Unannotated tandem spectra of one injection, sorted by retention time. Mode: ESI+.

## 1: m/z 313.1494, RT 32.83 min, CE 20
strong (>30%): 91.054
medium (5-30%): 149.024 311.198

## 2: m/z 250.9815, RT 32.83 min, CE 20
strong (>30%): 196.966 223.976 241.988

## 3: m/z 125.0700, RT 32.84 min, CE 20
strong (>30%): 84.044 125.072

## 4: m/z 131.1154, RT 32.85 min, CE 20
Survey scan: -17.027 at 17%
strong (>30%): 86.096

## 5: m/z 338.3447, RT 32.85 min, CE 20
strong (>30%): 90.054 338.340

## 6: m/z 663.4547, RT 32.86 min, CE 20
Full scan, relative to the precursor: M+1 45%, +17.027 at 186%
strong (>30%): 663.453

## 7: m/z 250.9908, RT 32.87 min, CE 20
strong (>30%): 196.966 223.975 241.986

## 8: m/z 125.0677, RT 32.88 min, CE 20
strong (>30%): 125.072

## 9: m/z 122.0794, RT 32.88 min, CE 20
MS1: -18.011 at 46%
strong (>30%): 122.097

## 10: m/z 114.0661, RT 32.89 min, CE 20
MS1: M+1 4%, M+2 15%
strong (>30%): 70.065 114.067

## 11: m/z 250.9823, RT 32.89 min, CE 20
strong (>30%): 196.965 223.977 241.987

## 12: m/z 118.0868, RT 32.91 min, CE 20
strong (>30%): 72.080
medium (5-30%): 70.065

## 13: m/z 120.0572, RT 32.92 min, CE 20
strong (>30%): 72.081

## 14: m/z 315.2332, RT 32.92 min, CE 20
strong (>30%): 91.054 149.023 315.233
medium (5-30%): 193.124

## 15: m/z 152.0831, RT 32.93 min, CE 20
strong (>30%): 95.059

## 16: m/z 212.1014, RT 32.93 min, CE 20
strong (>30%): 212.094

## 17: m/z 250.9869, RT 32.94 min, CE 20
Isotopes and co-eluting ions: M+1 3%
strong (>30%): 196.965 223.976 241.987 250.987

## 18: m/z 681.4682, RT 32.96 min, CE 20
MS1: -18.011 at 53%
strong (>30%): 663.453 664.457
medium (5-30%): 607.388 608.393 665.456

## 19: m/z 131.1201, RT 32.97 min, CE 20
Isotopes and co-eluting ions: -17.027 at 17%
strong (>30%): 86.096 89.070

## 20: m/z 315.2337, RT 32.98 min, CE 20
strong (>30%): 91.054 149.024 193.123 315.230

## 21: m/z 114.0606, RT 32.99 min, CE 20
strong (>30%): 70.065

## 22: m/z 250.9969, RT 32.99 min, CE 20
strong (>30%): 196.965 223.976 241.987

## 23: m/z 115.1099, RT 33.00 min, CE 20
strong (>30%): 70.065 72.080

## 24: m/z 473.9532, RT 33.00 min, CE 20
strong (>30%): 464.954 473.958

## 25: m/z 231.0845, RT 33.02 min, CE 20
strong (>30%): 89.039 185.081

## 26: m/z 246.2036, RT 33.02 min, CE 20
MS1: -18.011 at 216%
strong (>30%): 246.205

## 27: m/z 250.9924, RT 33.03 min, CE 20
strong (>30%): 196.966 223.976 241.987 250.989

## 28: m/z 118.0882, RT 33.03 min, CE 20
strong (>30%): 72.081

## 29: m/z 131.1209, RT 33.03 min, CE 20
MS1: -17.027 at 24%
strong (>30%): 86.096 131.118
medium (5-30%): 89.071

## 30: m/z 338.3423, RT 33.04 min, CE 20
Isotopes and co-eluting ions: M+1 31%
strong (>30%): 90.054 338.342

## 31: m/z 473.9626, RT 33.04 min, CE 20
strong (>30%): 464.952 473.957

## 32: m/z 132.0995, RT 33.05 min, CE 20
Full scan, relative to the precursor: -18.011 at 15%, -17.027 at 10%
strong (>30%): 86.096

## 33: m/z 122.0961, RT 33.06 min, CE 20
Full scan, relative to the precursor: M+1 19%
strong (>30%): 122.096

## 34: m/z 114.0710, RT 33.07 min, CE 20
strong (>30%): 70.065

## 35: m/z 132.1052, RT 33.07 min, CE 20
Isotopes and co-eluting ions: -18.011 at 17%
strong (>30%): 86.096

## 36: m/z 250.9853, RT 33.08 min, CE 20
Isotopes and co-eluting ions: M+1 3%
strong (>30%): 196.965 223.977 241.987 250.987

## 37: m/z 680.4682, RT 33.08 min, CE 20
strong (>30%): 663.453 664.455
medium (5-30%): 607.391 665.468

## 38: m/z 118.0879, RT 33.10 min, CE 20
strong (>30%): 72.081

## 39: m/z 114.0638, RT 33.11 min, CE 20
strong (>30%): 70.065 114.067

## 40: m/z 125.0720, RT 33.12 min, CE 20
strong (>30%): 84.044 125.072

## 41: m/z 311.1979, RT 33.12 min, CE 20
strong (>30%): 91.054 149.024 311.199

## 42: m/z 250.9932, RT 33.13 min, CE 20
strong (>30%): 196.966 223.977 241.987

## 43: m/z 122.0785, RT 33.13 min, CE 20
strong (>30%): 122.096

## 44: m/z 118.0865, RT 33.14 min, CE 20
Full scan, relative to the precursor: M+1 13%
strong (>30%): 72.081

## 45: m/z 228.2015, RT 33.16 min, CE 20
strong (>30%): 67.054 81.070 89.038 95.086 109.102 185.082

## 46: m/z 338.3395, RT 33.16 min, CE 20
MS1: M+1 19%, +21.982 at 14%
strong (>30%): 90.056 338.343

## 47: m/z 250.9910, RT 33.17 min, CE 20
strong (>30%): 196.965 223.976 241.986 250.987

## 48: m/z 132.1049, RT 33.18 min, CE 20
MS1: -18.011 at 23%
strong (>30%): 86.096

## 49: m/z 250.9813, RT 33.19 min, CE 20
strong (>30%): 196.967 223.976 241.987

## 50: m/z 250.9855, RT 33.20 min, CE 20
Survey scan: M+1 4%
strong (>30%): 196.966 223.976 241.987 250.987

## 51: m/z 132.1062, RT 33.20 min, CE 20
strong (>30%): 86.096

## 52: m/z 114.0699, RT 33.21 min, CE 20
strong (>30%): 70.065 114.067

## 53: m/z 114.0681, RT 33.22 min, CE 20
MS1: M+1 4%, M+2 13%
strong (>30%): 70.065 114.066

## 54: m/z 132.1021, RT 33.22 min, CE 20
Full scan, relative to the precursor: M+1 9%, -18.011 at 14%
strong (>30%): 86.096

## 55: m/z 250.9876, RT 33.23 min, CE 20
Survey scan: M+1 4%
strong (>30%): 196.966 223.977 241.987 250.987

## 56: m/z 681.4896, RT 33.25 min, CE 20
strong (>30%): 663.455 664.457
medium (5-30%): 607.397 608.393 665.465

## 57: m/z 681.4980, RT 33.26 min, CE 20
strong (>30%): 663.453 664.457
medium (5-30%): 607.393 608.397 665.470

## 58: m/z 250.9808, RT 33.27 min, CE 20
strong (>30%): 196.966 223.976 241.987

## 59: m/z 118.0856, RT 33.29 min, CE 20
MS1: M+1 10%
strong (>30%): 72.080
medium (5-30%): 70.064

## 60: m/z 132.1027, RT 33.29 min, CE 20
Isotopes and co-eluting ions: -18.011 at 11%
strong (>30%): 86.096

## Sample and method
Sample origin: Homo sapiens
Mass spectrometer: Bruker Impact II QqTOF
Study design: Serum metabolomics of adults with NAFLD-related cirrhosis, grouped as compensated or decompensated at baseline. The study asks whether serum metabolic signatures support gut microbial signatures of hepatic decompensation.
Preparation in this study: Serum extracted with methanol and methyl tert-butyl ether, polar phase reconstituted in acetonitrile/water; HILIC (SeQuant ZIC-pHILIC) LC-MS/MS on Bruker Impact II QqTOF, data-dependent acquisition, positive mode.
Clinical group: decompensated NAFLD-related cirrhosis
Material: serum
Method: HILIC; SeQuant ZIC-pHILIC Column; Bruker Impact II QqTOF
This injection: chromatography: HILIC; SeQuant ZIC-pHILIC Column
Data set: Cirrhosis-related metabolomics study
